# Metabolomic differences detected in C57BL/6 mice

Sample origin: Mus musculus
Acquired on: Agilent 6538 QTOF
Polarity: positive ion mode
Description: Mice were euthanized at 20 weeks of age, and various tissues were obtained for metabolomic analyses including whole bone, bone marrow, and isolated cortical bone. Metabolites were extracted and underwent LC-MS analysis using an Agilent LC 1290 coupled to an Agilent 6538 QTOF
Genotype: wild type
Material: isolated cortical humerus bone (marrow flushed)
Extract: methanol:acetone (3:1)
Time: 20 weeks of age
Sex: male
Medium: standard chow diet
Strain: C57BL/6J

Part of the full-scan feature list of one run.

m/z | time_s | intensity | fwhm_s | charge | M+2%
464.885 | 1357 | 1.2e3 | 11 | - | -
447.894 | 1359 | 4.1e3 | 91 | - | -
489.882 | 1359 | 2.3e3 | 48 | - | -
282.271 | 1359 | 2.1e3 | 19 | - | -
369.880 | 1359 | 2.1e3 | 44 | - | -
240.230 | 1359 | 1.7e3 | 12 | - | -
160.031 | 1359 | 1.7e3 | 40 | - | -
736.831 | 1359 | 1.6e3 | 15 | - | -
208.886 | 1359 | 1.6e3 | 26 | - | -
971.738 | 1359 | 1.2e3 | 22 | 1 | -
930.762 | 1359 | 1.2e3 | 26 | - | -
394.876 | 1360 | 2.3e3 | 56 | - | -
252.871 | 1360 | 2.0e3 | 30 | - | -
1049.750 | 1360 | 1.7e3 | 76 | - | -
342.862 | 1360 | 1.7e3 | 26 | - | -
830.796 | 1360 | 1.6e3 | 16 | - | -
190.039 | 1360 | 1.2e3 | 20 | - | -
515.882 | 1361 | 3.6e3 | 72 | - | -
709.819 | 1361 | 2.8e3 | 34 | - | -
651.855 | 1361 | 2.8e3 | 33 | - | -
641.825 | 1361 | 2.5e3 | 48 | - | -
189.134 | 1361 | 2.2e3 | 14 | - | -
163.130 | 1361 | 2.0e3 | 11 | - | -
169.168 | 1361 | 2.0e3 | 16 | - | -
898.786 | 1361 | 1.6e3 | 27 | - | -
912.781 | 1361 | 1.5e3 | 11 | - | -
174.010 | 1361 | 1.5e3 | 14 | - | -
353.910 | 1361 | 1.4e3 | 38 | - | -
121.964 | 1361 | 1.2e3 | 52 | - | -
656.783 | 1361 | 1.1e3 | 12 | - | -
625.854 | 1363 | 2.9e3 | 65 | - | -
693.843 | 1363 | 2.9e3 | 60 | - | -
355.279 | 1363 | 1.3e3 | 40 | - | -
453.164 | 1363 | 1.2e3 | 16 | - | -
777.799 | 1364 | 3.0e3 | 49 | 1 | 40
558.852 | 1364 | 2.1e3 | 27 | - | -
149.110 | 1364 | 1.9e3 | 56 | - | -
269.991 | 1364 | 1.6e3 | 19 | - | -
792.749 | 1364 | 1.2e3 | 22 | - | -
819.786 | 1364 | 1.2e3 | 23 | - | -
